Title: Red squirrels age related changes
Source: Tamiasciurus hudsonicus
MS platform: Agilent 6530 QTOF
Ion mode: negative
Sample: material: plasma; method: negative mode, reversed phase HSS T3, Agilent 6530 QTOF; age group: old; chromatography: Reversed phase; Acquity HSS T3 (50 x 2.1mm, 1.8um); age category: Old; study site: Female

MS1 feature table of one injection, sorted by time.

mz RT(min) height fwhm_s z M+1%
197.024 4.19 1.2e3 10 - -
179.055 4.20 1.4e3 5 - -
102.956 4.22 1.3e3 26 - -
164.932 4.24 1.4e3 39 - -
247.028 4.27 2.7e3 11 - -
179.040 4.29 3.4e3 15 - -
131.071 4.29 1.4e3 7 - -
222.076 4.33 3.2e3 6 1 18
326.981 4.34 2.2e3 11 - -
190.928 4.34 1.5e3 70 - -
158.082 4.39 2.9e3 6 - -
187.061 4.39 3.3e3 3 - -
143.071 4.41 2.1e3 6 - -
187.060 4.42 3.2e3 7 - -
197.043 4.49 7.2e3 9 - -
187.014 4.49 2.9e3 9 - -
145.042 4.49 2.0e3 5 - -
207.836 4.52 2.0e3 56 - -
207.051 4.56 1.3e3 38 - -
153.130 4.63 2.0e3 17 - -
207.050 4.65 1.3e3 22 - -
300.018 4.66 1.4e3 7 - -
259.993 4.69 1.2e3 8 - -
259.996 4.69 1.3e3 11 - -
313.057 4.70 2.1e3 5 - -
180.973 4.70 1.6e3 70 - -
131.071 4.72 3.3e3 5 - -
259.129 4.72 2.5e3 7 - -
182.045 4.76 1.8e3 6 - -
138.056 4.77 3.3e3 6 - -
219.123 4.77 1.7e3 8 - -
249.088 4.80 2.4e3 7 - -
158.082 4.84 1.6e3 5 - -
197.043 4.86 6.5e3 11 - -
187.014 4.87 2.4e3 5 - -
313.092 4.87 1.8e3 5 - -
245.008 4.89 3.0e3 4 - -
291.894 4.89 1.3e3 5 - -
330.096 4.90 6.5e3 7 1 19
400.901 4.90 1.3e3 7 - -
255.822 4.91 5.6e3 9 - -
447.077 4.91 2.0e3 5 - -
303.923 4.91 2.0e3 5 - -
131.061 4.91 1.4e3 9 - -
297.992 4.91 1.2e3 3 - -
134.061 4.92 6.7e3 6 1 12
195.811 4.92 5.5e3 4 - -
308.113 4.92 3.1e3 6 1 23
199.805 4.92 2.5e3 4 - -
314.025 4.92 2.0e3 8 - -
179.173 4.92 1.8e3 6 - -
289.897 4.92 1.3e3 6 - -
481.975 4.92 1.2e3 5 - -
197.807 4.93 6.1e3 4 - -
342.887 4.93 4.2e3 4 - -
308.008 4.93 2.6e3 6 1 22
398.904 4.93 2.1e3 6 - -
580.132 4.93 2.0e3 4 1 45
557.260 4.93 1.8e3 5 - -
189.076 4.93 1.7e3 6 - -
257.818 4.94 5.0e3 10 1 12
437.051 4.94 2.1e3 6 - -
165.020 4.94 2.0e3 7 - -
305.920 4.94 1.2e3 7 - -
162.838 4.97 6.6e3 12 1 7
245.010 4.97 1.6e3 8 - -
364.111 4.99 1.5e3 5 - -
369.082 5.01 3.3e3 5 - -
121.029 5.07 2.9e3 5 - -
164.929 5.16 2.0e3 41 - -
137.024 5.17 8.1e3 5 1 7
231.033 5.17 5.4e3 10 1 13
355.067 5.19 7.8e3 8 1 16
377.050 5.19 1.2e3 8 - -
815.235 5.21 1.4e3 7 1 42
769.233 5.22 1.2e3 6 1 44
303.018 5.24 5.8e3 11 - -
257.073 5.25 1.5e3 6 - -
340.996 5.25 1.4e3 10 - -
205.839 5.30 2.1e3 30 - -
261.103 5.34 5.5e3 5 1 16
151.039 5.37 3.3e3 5 1 16
107.050 5.37 2.5e3 5 - -
555.244 5.37 1.4e3 6 1 32
207.050 5.37 1.4e3 15 - -
175.097 5.42 4.7e3 7 - -
230.103 5.42 1.5e3 5 - -
266.995 5.45 3.3e3 6 1 16
222.014 5.45 1.6e3 8 - -
262.909 5.46 4.1e3 6 - -
197.005 5.46 3.7e3 4 - -
226.933 5.46 1.4e3 6 - -
421.207 5.46 1.2e3 7 - -
365.049 5.46 1.2e3 4 - -
261.902 5.47 3.2e3 8 - -
359.035 5.47 2.7e3 4 - -
264.907 5.47 2.7e3 6 - -
263.902 5.47 2.3e3 6 - -
256.966 5.47 1.7e3 6 - -
258.990 5.47 1.3e3 9 - -
347.114 5.47 1.2e3 6 - -
261.903 5.48 2.9e3 7 - -
207.050 5.53 1.3e3 48 - -
203.092 5.54 2.7e3 5 - -
363.144 5.63 1.8e3 6 1 19
341.088 5.64 1.4e3 6 - -
199.058 5.65 5.0e3 6 - -
159.066 5.65 2.7e3 5 - -
191.026 5.65 1.4e3 6 - -
59.015 5.66 3.2e3 4 - -
189.028 5.66 2.5e3 5 - -
215.032 5.73 1.5e3 50 - -
336.072 5.74 1.3e3 6 - -
299.077 5.74 4.0e3 7 1 13
260.054 5.75 2.4e3 6 1 18
419.192 5.77 1.5e3 7 1 32
399.094 5.78 2.1e3 5 - -
219.124 5.80 3.8e3 5 - -
151.040 5.80 3.0e3 5 1 15
250.071 5.83 1.6e3 5 - -
363.110 5.84 1.2e3 5 - -
327.109 5.86 6.3e3 6 1 23
181.048 5.88 1.5e3 6 - -
213.982 5.89 1.5e3 11 - -
188.092 5.93 1.2e3 6 - -
293.015 5.94 1.3e3 6 - -
161.045 5.95 2.2e3 169 - -
207.930 5.96 1.3e3 57 - -
189.113 5.99 3.1e3 5 - -
164.928 6.13 1.8e3 65 - -
275.060 6.15 1.6e3 10 - -
289.165 6.16 2.0e3 5 - -
253.035 6.20 4.7e3 13 1 18
457.154 6.20 1.8e3 9 - -
207.051 6.22 1.4e3 101 - -
510.156 6.22 1.3e3 7 1 31
215.029 6.30 1.2e3 11 - -
131.071 6.31 7.6e3 6 - -
289.165 6.33 1.8e3 6 - -
299.077 6.40 2.1e3 6 - -
231.077 6.45 4.1e3 5 1 14
242.944 6.45 1.5e3 65 - -
397.109 6.48 3.8e3 5 1 25
158.116 6.48 1.2e3 6 - -
419.089 6.49 1.5e3 5 - -
397.105 6.50 4.0e3 6 1 24
429.118 6.50 2.4e3 5 1 29
158.082 6.50 1.2e3 6 - -
185.081 6.55 1.3e3 4 - -
131.071 6.56 7.4e3 5 1 8
255.822 6.59 2.8e3 70 - -
205.839 6.59 2.6e3 114 - -
369.081 6.60 2.5e3 7 1 15
207.836 6.60 2.4e3 165 - -
385.064 6.60 1.5e3 6 - -
259.815 6.60 1.2e3 8 - -
160.842 6.60 6.3e3 8 - -
317.076 6.60 6.3e3 5 1 18
162.839 6.60 5.9e3 9 - -
190.051 6.60 5.3e3 6 - -
257.819 6.60 3.0e3 10 - -
307.047 6.60 2.9e3 5 - -
164.836 6.61 1.8e3 9 - -
219.846 6.61 1.3e3 7 - -
233.043 6.65 7.3e3 5 1 12
59.015 6.65 3.1e3 5 - -
289.920 6.65 1.4e3 5 - -
223.014 6.67 3.9e3 5 - -
353.099 6.67 2.3e3 3 - -
225.011 6.67 1.6e3 5 - -
250.032 6.68 1.2e3 6 - -
179.055 6.69 1.5e3 134 - -
381.112 6.74 4.6e3 5 1 25
413.122 6.74 4.3e3 5 1 23
403.093 6.74 2.1e3 5 1 35
219.123 6.74 1.8e3 5 - -
283.133 6.75 5.1e3 5 1 17
239.143 6.75 2.0e3 5 - -
283.083 6.83 7.6e3 6 1 14
273.091 6.85 2.2e3 6 - -
219.124 6.85 1.4e3 5 - -
163.040 7.05 3.9e3 5 1 16
319.086 7.05 3.3e3 6 1 14
289.165 7.06 1.5e3 5 - -
423.202 7.16 1.7e3 4 1 30
413.174 7.17 2.1e3 5 1 34
159.066 7.21 2.4e3 5 - -
535.183 7.22 1.3e3 4 1 28
233.043 7.24 2.5e3 5 1 14
143.071 7.24 1.9e3 9 - -
211.060 7.25 2.4e3 6 - -
241.108 7.27 1.3e3 11 - -
207.049 7.28 1.2e3 6 - -
401.158 7.29 1.4e3 6 - -
217.108 7.30 1.2e3 4 - -
172.098 7.32 3.5e3 5 1 13
164.928 7.39 1.9e3 101 - -
431.191 7.45 2.8e3 4 - -
421.163 7.45 1.8e3 5 1 24
363.137 7.48 2.1e3 5 - -
261.007 7.55 7.4e3 12 - -
289.166 7.55 1.3e3 4 - -
205.066 7.55 1.3e3 10 - -
413.121 7.55 6.3e3 5 1 25
403.093 7.55 2.8e3 5 - -
204.066 7.56 6.6e3 5 - -
435.102 7.56 1.4e3 5 - -
180.973 7.63 2.0e3 111 - -
179.055 7.64 1.3e3 19 - -
233.022 7.65 1.8e3 8 - -
222.991 7.65 1.8e3 5 - -
353.054 7.65 1.3e3 4 - -
239.089 7.67 1.6e3 5 - -
421.137 7.74 1.3e3 5 - -
305.106 7.75 1.4e3 8 - -
207.050 7.76 1.2e3 6 - -
102.957 7.80 1.6e3 51 - -
201.113 7.82 1.6e3 6 - -
291.107 7.85 1.2e3 6 - -
132.867 7.85 1.9e3 221 - -
186.113 7.87 5.4e3 4 - -
197.022 7.87 1.3e3 35 - -
206.082 7.88 6.9e3 5 - -
469.167 7.88 1.2e3 5 - -
215.092 7.89 2.4e3 4 - -
172.098 7.90 3.0e3 5 - -
357.081 7.90 2.4e3 6 - -
273.007 7.93 1.7e3 12 - -
336.109 7.94 1.2e3 6 - -
165.055 8.04 5.1e3 5 1 10
377.137 8.07 1.6e3 5 - -
196.025 8.08 5.3e3 5 - -
140.986 8.08 3.5e3 222 - -
197.024 8.09 1.4e3 16 - -
245.093 8.10 6.9e3 5 1 16
207.051 8.10 1.2e3 29 - -
180.974 8.14 1.8e3 35 - -
305.106 8.15 1.7e3 10 1 17
242.944 8.16 1.5e3 96 - -
178.977 8.17 2.3e3 220 - -
174.956 8.20 6.2e3 190 - -
289.167 8.20 1.5e3 5 - -
203.129 8.20 1.4e3 4 - -
190.928 8.22 1.5e3 142 - -
179.054 8.28 1.3e3 23 - -
259.119 8.33 3.1e3 5 1 24
237.042 8.33 1.6e3 7 - -
242.945 8.34 1.2e3 9 - -
201.112 8.38 2.8e3 5 - -
205.012 8.40 5.7e3 8 - -
261.889 8.41 2.2e3 8 - -
263.888 8.41 1.5e3 9 - -
226.921 8.41 1.3e3 7 - -
273.003 8.41 1.3e3 11 - -
202.110 8.41 1.4e3 5 - -
93.035 8.42 1.2e3 7 - -
194.983 8.43 4.6e3 11 1 10
222.001 8.45 2.5e3 9 - -
195.062 8.46 2.4e3 5 - -
145.086 8.46 1.7e3 7 - -
201.022 8.53 2.8e3 16 - -
608.787 8.55 2.0e3 4 2 73
608.782 8.56 1.5e3 5 2 97
171.066 8.56 1.6e3 6 - -
207.050 8.56 1.6e3 16 - -
207.837 8.57 1.9e3 10 - -
207.930 8.58 1.3e3 51 - -
481.109 8.61 4.2e3 4 - -
471.075 8.61 2.1e3 2 1 33
475.092 8.61 4.2e3 10 - -
415.129 8.61 1.9e3 11 - -
781.219 8.62 4.1e3 3 1 51
405.091 8.62 2.9e3 4 - -
508.977 8.63 3.7e3 7 - -
776.230 8.63 1.7e3 7 1 33
831.226 8.63 1.4e3 8 1 62
441.126 8.63 1.3e3 3 - -
283.134 8.64 2.7e3 7 - -
391.140 8.65 4.7e3 6 - -
443.106 8.65 2.0e3 5 1 25
408.129 8.65 2.0e3 7 1 32
693.629 8.66 5.4e3 3 - -
221.133 8.66 3.6e3 5 1 23
471.009 8.66 3.3e3 10 1 29
445.059 8.66 1.7e3 5 - -
143.086 8.66 4.8e3 6 - -
521.239 8.66 3.2e3 5 1 33
445.063 8.66 1.3e3 6 - -
729.234 8.66 1.3e3 6 1 51
755.246 8.66 1.3e3 6 - -
791.200 8.66 1.2e3 7 - -
385.114 8.67 1.7e3 7 - -
779.247 8.67 1.6e3 8 - -
383.282 8.67 1.3e3 7 - -
775.226 8.68 3.2e3 7 - -
509.971 8.69 4.6e3 7 - -
175.097 8.69 3.0e3 7 - -
479.112 8.69 1.3e3 10 - -
491.062 8.71 1.6e3 9 1 25
783.181 8.71 1.6e3 10 - -
843.224 8.71 1.4e3 4 - -
476.094 8.71 1.3e3 9 1 24
405.092 8.71 3.6e3 6 1 24
404.096 8.71 2.3e3 6 - -
771.217 8.71 2.1e3 5 1 51
565.988 8.71 1.4e3 6 1 37
481.109 8.72 4.6e3 6 1 26
471.074 8.72 2.5e3 6 1 30
245.139 8.73 3.1e3 4 1 12
201.113 8.74 2.0e3 6 - -
550.207 8.75 2.0e3 4 1 35
157.086 8.75 1.6e3 6 - -
272.055 8.77 1.7e3 4 - -
199.097 8.77 1.3e3 5 - -
255.821 8.78 1.7e3 4 - -
311.093 8.80 1.8e3 6 - -
257.819 8.85 2.2e3 18 - -
185.082 8.85 1.2e3 5 - -
242.944 8.86 1.3e3 9 - -
313.093 8.86 1.2e3 5 - -
255.822 8.88 2.2e3 15 - -
219.124 8.88 1.8e3 6 - -
236.092 8.89 1.6e3 5 - -
143.071 8.90 3.7e3 9 - -
217.108 8.91 1.9e3 9 - -
242.942 8.93 1.3e3 5 - -
529.265 8.94 1.3e3 5 1 36
205.839 8.96 2.5e3 18 - -
509.235 9.03 1.6e3 5 1 36
509.239 9.05 1.9e3 5 1 31
159.102 9.06 1.4e3 5 - -
405.108 9.06 8.2e3 5 1 20
477.107 9.06 2.4e3 6 1 32
473.025 9.06 2.2e3 4 - -
775.247 9.06 1.4e3 5 1 48
483.125 9.07 3.7e3 5 1 27
348.319 9.07 1.5e3 5 - -
475.020 9.07 1.5e3 4 - -
509.989 9.07 1.4e3 5 - -
507.991 9.07 1.4e3 5 - -
473.093 9.08 2.6e3 5 - -
785.241 9.08 1.4e3 4 - -
180.973 9.24 1.8e3 45 - -
363.182 9.28 1.3e3 5 - -
529.267 9.34 3.2e3 6 1 30
207.051 9.34 1.3e3 19 - -
957.970 9.36 1.3e3 212 - -
242.945 9.40 1.5e3 11 - -
413.110 9.43 1.6e3 5 - -
297.098 9.44 3.4e3 5 1 15
529.266 9.51 1.3e3 5 - -
345.135 9.57 2.5e3 4 - -
395.156 9.66 4.0e3 5 1 18
401.165 9.67 1.9e3 9 - -
347.148 9.67 1.8e3 6 1 28
207.060 9.68 2.2e3 5 - -
793.859 9.68 2.1e3 5 2 80
543.244 9.68 2.0e3 5 1 39
221.948 9.70 1.3e3 4 - -
175.097 9.71 5.7e3 6 1 8
743.335 9.72 3.6e3 4 2 72
189.113 9.77 2.5e3 5 - -
245.144 9.81 1.8e3 6 - -
242.139 9.81 1.4e3 6 - -
207.051 9.82 1.3e3 76 - -
217.108 9.86 2.1e3 5 - -
477.177 9.93 2.6e3 5 1 28
164.927 9.94 1.9e3 133 - -
207.931 10.09 1.8e3 89 - -
335.208 10.11 3.7e3 4 1 16
325.179 10.11 2.5e3 5 1 21
513.270 10.11 2.5e3 4 1 32
523.219 10.11 1.4e3 8 - -
533.166 10.12 1.2e3 5 1 41
219.847 10.12 1.2e3 52 - -
255.822 10.16 2.6e3 67 - -
515.286 10.16 2.3e3 4 1 24
189.113 10.21 3.2e3 5 - -
215.868 10.24 1.3e3 43 - -
145.086 10.31 4.9e3 6 1 12
209.834 10.33 1.2e3 25 - -
207.836 10.36 3.0e3 114 - -
205.839 10.37 3.6e3 110 - -
515.287 10.38 2.6e3 5 1 27
335.206 10.38 1.8e3 4 - -
628.800 10.38 1.2e3 5 2 68
242.947 10.47 1.7e3 5 - -
261.134 10.56 3.2e3 5 1 19
210.040 10.56 1.5e3 5 - -
245.138 10.58 1.4e3 8 - -
188.071 10.58 1.2e3 6 - -
242.942 10.61 1.4e3 9 - -
203.128 10.64 5.7e3 5 1 11
247.022 10.66 2.2e3 6 - -
236.993 10.68 1.3e3 6 - -
495.129 10.71 2.0e3 4 - -
541.134 10.71 1.9e3 5 1 40
255.822 10.72 3.0e3 45 - -
361.150 10.72 1.3e3 6 - -
525.234 10.75 2.7e3 6 1 35
